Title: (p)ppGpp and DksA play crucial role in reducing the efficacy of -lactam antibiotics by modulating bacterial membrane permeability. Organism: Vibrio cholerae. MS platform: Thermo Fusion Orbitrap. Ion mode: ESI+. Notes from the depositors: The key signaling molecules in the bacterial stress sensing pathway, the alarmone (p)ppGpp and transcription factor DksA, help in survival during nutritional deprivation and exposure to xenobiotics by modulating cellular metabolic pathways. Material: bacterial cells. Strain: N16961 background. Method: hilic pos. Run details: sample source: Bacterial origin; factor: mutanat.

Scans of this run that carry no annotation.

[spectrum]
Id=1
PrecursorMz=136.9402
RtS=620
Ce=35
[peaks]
67.0545:0.489
79.9029:0.452
81.0702:1.000
95.0860:0.640
114.8662:0.475

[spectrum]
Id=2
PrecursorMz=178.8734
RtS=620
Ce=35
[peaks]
88.0219:1.000
115.1288:0.561
149.9700:0.652
149.9771:0.771
149.9917:0.998
168.7963:0.532
178.8740:0.715

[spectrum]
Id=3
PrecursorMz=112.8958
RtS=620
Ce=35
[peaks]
57.0668:0.781
57.2224:1.000
60.8557:0.740
69.6431:0.844
76.2620:0.917
87.7874:0.966
98.7307:0.989
105.4622:0.796
108.2233:0.814
109.1607:0.758
110.0504:0.777

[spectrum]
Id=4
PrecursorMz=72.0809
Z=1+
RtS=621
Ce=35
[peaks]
55.3212:0.170
72.0812:1.000

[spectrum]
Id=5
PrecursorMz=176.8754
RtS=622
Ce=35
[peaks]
53.0051:0.120
93.0863:0.133
111.0798:0.169
130.8593:0.147
150.9861:0.129
176.8761:1.000

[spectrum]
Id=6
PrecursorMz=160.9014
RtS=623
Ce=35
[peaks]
60.0664:0.375
110.9859:0.334
113.9920:0.399
115.0211:0.404
160.9016:1.000

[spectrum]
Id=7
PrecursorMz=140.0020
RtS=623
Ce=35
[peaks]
65.6770:0.436
69.0338:1.000
80.9616:0.430
87.6810:0.442
124.8160:0.390

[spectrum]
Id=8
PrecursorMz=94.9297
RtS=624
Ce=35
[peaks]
52.1241:0.854
62.5289:0.913
63.0673:0.881
65.3986:0.951
70.3381:0.767
72.4388:0.876
76.5313:0.804
82.1975:0.871
85.6561:0.914
87.0328:1.000
89.7306:0.979
90.5650:0.917

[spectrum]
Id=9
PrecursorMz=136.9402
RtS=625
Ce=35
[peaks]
53.0322:0.314
61.9831:0.283
81.0702:1.000
95.0858:0.493
104.8871:0.343
116.8794:0.298

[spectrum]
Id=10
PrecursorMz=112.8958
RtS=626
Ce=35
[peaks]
51.9423:0.405
77.9849:0.432
104.8803:0.419
112.8961:1.000

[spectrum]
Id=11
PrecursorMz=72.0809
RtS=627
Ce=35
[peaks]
72.0813:1.000

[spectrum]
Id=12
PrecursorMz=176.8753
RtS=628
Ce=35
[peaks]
66.0405:0.140
67.0229:0.136
74.9827:0.142
114.8953:0.131
131.1153:0.133
153.1478:0.171
173.1037:0.135
176.8760:1.000

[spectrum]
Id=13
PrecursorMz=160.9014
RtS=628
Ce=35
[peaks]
98.0486:0.424
101.0605:0.368
154.8756:0.451
160.9017:1.000

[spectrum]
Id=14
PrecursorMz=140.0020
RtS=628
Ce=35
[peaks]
51.0489:0.358
52.9118:0.380
68.0574:0.347
69.0339:1.000

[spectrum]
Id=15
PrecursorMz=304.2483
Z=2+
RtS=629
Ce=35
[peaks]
53.5221:0.082
55.0546:0.110
58.7385:0.082
69.0703:0.669
83.8680:0.077
93.7662:0.088
94.9297:0.116
100.0207:0.080
107.2523:0.083
111.1174:1.000
112.8961:0.206
131.3948:0.085
173.5356:0.304
191.2145:0.077
195.2708:0.082
199.1700:0.287
207.2859:0.082
387.2162:0.090

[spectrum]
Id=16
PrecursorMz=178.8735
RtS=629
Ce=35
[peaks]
64.8936:0.540
87.0857:0.484
88.0218:0.909
149.9738:0.556
149.9809:0.599
150.0030:0.788
172.2209:0.544
178.8739:1.000

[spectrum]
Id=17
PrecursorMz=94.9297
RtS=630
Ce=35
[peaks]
64.6702:0.852
64.6723:0.850
68.7076:1.000
79.1644:0.863
87.3331:0.988
89.3744:0.811
91.4308:0.862

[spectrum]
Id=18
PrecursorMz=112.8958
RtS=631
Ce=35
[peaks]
67.4869:0.711
112.8963:1.000

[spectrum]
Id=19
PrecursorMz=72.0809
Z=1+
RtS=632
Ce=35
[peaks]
64.4931:0.132
72.0812:1.000

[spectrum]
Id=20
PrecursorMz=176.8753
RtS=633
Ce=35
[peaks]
66.2030:0.117
73.9468:0.129
86.7630:0.130
91.6113:0.114
94.6108:0.144
104.9756:0.129
173.5469:0.281
176.8758:1.000

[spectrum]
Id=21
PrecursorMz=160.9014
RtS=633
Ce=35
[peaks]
53.2570:0.372
69.0501:0.392
83.7004:0.417
87.7703:0.488
105.7961:0.463
108.0159:0.391
111.1901:0.431
140.2107:0.398
150.5279:0.445
160.9020:1.000

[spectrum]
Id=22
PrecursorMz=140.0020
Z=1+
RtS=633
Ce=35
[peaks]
69.0338:1.000
79.0181:0.552
80.0583:0.582
85.9257:0.601
89.9551:0.567
98.9759:0.542

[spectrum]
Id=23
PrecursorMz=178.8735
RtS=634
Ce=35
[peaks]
86.0197:0.696
88.0219:1.000
93.0300:0.586
149.1687:0.736

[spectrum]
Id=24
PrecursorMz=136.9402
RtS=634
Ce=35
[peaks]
81.0701:1.000

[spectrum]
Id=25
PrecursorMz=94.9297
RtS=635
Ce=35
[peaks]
51.1787:0.709
55.3895:0.811
64.1980:0.773
69.3917:1.000
71.1333:0.827
87.2424:0.801

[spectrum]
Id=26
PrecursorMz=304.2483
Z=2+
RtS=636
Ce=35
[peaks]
50.0305:0.075
64.2396:0.083
69.0703:0.669
92.2809:0.078
111.1173:1.000
112.8961:0.237
114.8933:0.167
134.6695:0.072
138.2532:0.072
149.9680:0.086
149.9752:0.083
149.9827:0.078
149.9984:0.075
199.1698:0.261
225.5497:0.073
249.9608:0.079
280.6692:0.073
476.8121:0.071

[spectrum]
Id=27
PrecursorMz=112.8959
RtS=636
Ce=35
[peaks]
79.9962:0.824
100.8519:0.867
103.0132:0.774
112.8962:1.000

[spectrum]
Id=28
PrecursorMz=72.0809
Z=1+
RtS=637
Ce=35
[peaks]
50.8239:0.124
55.9446:0.123
57.7212:0.145
68.8322:0.119
72.0813:1.000

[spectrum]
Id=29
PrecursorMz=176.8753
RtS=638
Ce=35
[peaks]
52.7552:0.164
57.4793:0.164
64.4238:0.138
141.2370:0.146
145.0654:0.135
176.8760:1.000

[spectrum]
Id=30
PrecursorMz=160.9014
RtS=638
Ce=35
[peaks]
50.4690:0.498
57.0441:0.482
57.5930:0.470
68.7285:0.440
80.3383:0.486
95.4179:0.462
135.5805:0.485
138.8286:0.525
151.7019:0.535
160.9026:1.000

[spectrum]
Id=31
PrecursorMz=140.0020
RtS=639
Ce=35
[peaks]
53.3852:0.425
63.6440:0.476
69.0338:1.000
70.7720:0.517
75.4166:0.525
76.8607:0.414
79.2538:0.454
84.3157:0.506
101.2310:0.513

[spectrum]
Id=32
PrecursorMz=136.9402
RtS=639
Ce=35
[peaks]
81.0702:1.000
95.0860:0.503
123.0033:0.372

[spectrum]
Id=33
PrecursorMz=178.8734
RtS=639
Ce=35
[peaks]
52.0770:0.722
99.8839:0.783
102.1260:0.843
104.8925:1.000

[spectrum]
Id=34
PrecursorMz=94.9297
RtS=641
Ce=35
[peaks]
52.5794:0.947
53.1386:0.835
78.0987:0.850
89.5650:1.000
92.1543:0.873

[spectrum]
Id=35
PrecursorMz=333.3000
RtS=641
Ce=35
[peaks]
57.0701:0.764
85.9225:0.510
123.9524:0.608
164.0301:0.519
176.8760:1.000
268.1810:0.542

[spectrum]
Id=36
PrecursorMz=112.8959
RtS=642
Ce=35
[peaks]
52.7603:0.722
57.9832:0.628
58.1557:0.577
59.6116:0.554
61.4098:0.641
61.4199:0.572
62.1905:0.596
62.5301:0.579
72.6926:0.585
93.1595:0.712
112.8961:1.000

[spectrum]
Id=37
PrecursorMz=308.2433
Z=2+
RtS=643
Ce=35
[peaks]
57.0337:0.557
59.0495:0.239
95.9573:0.126
96.0736:0.127
99.0809:0.186
99.1204:0.157
100.8243:0.162
103.8245:0.147
112.8962:0.170
119.5647:0.130
129.1404:0.140
157.1224:0.280
160.9018:0.133
176.8761:1.000
184.9314:0.134
285.0883:0.158
291.2178:0.256
444.2190:0.170

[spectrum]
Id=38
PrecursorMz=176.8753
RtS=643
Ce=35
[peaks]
53.0572:0.113
79.1149:0.118
111.0803:0.142
116.0608:0.119
176.8759:1.000

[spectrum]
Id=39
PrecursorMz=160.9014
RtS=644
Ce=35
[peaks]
50.4487:0.260
63.4889:0.254
79.0073:0.295
101.7407:0.272
114.2243:0.267
160.9021:1.000

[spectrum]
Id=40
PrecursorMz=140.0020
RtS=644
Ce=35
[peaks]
55.9899:0.345
60.6239:0.397
60.6991:0.324
69.0338:1.000

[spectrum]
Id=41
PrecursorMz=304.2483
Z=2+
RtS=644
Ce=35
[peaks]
52.4928:0.076
62.4183:0.074
69.0703:0.684
72.7837:0.082
83.0861:0.071
86.2207:0.070
94.9303:0.090
109.9875:0.083
111.1174:1.000
112.8965:0.300
114.8938:0.157
127.7784:0.077
137.3160:0.073
155.2232:0.089
189.0082:0.077
199.1707:0.318
293.0833:0.096
348.3327:0.073

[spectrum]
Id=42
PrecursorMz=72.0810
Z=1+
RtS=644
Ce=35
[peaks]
56.4961:0.151
67.5734:0.157
72.0813:1.000

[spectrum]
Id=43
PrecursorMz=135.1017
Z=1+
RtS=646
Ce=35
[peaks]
111.9687:1.000

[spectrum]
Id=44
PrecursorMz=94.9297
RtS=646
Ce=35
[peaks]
65.8130:1.000
71.2784:0.951
71.8165:0.885
83.1631:0.939
83.7272:0.861

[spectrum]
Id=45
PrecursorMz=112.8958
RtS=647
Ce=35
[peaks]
58.6369:0.847
59.4188:0.828
66.9417:0.808
85.8412:0.858
100.7581:1.000

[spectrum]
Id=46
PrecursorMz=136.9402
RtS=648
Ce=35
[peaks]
51.0633:0.469
57.0437:0.445
67.0548:0.516
69.0884:0.421
81.0702:1.000
92.0028:0.524
95.0861:0.592
97.0160:0.575
123.9867:0.430

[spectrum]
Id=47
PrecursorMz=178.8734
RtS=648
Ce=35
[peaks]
51.9803:0.514
88.0219:1.000
96.0195:0.556
119.0676:0.632
146.9975:0.541
149.9681:0.799
149.9834:0.830
149.9986:0.971
150.0055:0.653

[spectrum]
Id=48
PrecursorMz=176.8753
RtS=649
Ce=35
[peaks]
95.0464:0.157
111.0796:0.252
114.9709:0.132
176.8758:1.000

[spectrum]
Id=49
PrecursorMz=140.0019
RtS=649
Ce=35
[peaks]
52.0598:0.706
69.0339:1.000
83.0491:0.779

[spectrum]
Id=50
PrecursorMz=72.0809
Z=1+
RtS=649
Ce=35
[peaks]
55.6337:0.169
63.2918:0.186
68.8817:0.158
72.0812:1.000

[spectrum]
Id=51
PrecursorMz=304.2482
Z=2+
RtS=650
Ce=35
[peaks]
51.1253:0.063
60.1450:0.063
60.4697:0.066
65.8247:0.073
69.0703:0.524
88.4116:0.065
88.8558:0.068
92.9841:0.073
94.2241:0.064
111.1174:1.000
112.8960:0.224
114.8936:0.094
115.0934:0.064
156.7315:0.076
199.1697:0.229
274.1851:0.072
313.3880:0.078
468.8119:0.080

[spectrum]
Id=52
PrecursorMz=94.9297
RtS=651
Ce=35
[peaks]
60.2289:0.815
67.2715:1.000
76.7492:0.891
84.1512:0.820

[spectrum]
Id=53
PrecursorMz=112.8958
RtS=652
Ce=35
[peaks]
52.2314:0.556
54.5013:0.527
56.0962:0.552
68.4322:0.511
71.3730:0.647
74.7536:0.580
83.2274:0.554
87.4663:0.586
90.1003:0.568
95.3833:0.673
112.8962:1.000

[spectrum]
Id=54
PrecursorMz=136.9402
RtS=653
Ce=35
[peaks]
67.8886:0.293
81.0702:1.000
90.9045:0.350
95.0861:0.296

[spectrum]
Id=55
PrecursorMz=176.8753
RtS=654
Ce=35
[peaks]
77.1345:0.143
81.6363:0.147
103.7573:0.143
114.2406:0.128
157.5172:0.159
162.7605:0.160
173.5470:0.290
176.8764:1.000

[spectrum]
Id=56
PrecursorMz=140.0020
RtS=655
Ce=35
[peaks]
52.0323:0.485
58.0655:0.581
59.9436:0.519
69.0338:1.000
92.8938:0.434

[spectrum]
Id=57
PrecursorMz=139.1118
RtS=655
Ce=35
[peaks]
55.4039:0.191
69.0339:1.000
70.0653:0.166
70.1316:0.145
78.6845:0.176
91.3848:0.164
139.1122:0.708

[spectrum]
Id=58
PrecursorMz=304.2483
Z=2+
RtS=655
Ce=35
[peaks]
61.0754:0.064
63.8237:0.065
69.0703:0.578
83.0858:0.063
92.6004:0.062
111.1174:1.000
112.8961:0.228
114.8936:0.093
137.5742:0.073
145.0438:0.057
151.8079:0.071
185.8361:0.078
199.1699:0.192
243.0489:0.072
244.1333:0.063
251.6954:0.064
319.5486:0.073

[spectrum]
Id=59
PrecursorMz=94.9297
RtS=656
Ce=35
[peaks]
86.7746:1.000

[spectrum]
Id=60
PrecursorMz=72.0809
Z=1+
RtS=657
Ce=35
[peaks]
57.3863:0.257
60.6882:0.234
72.0810:1.000
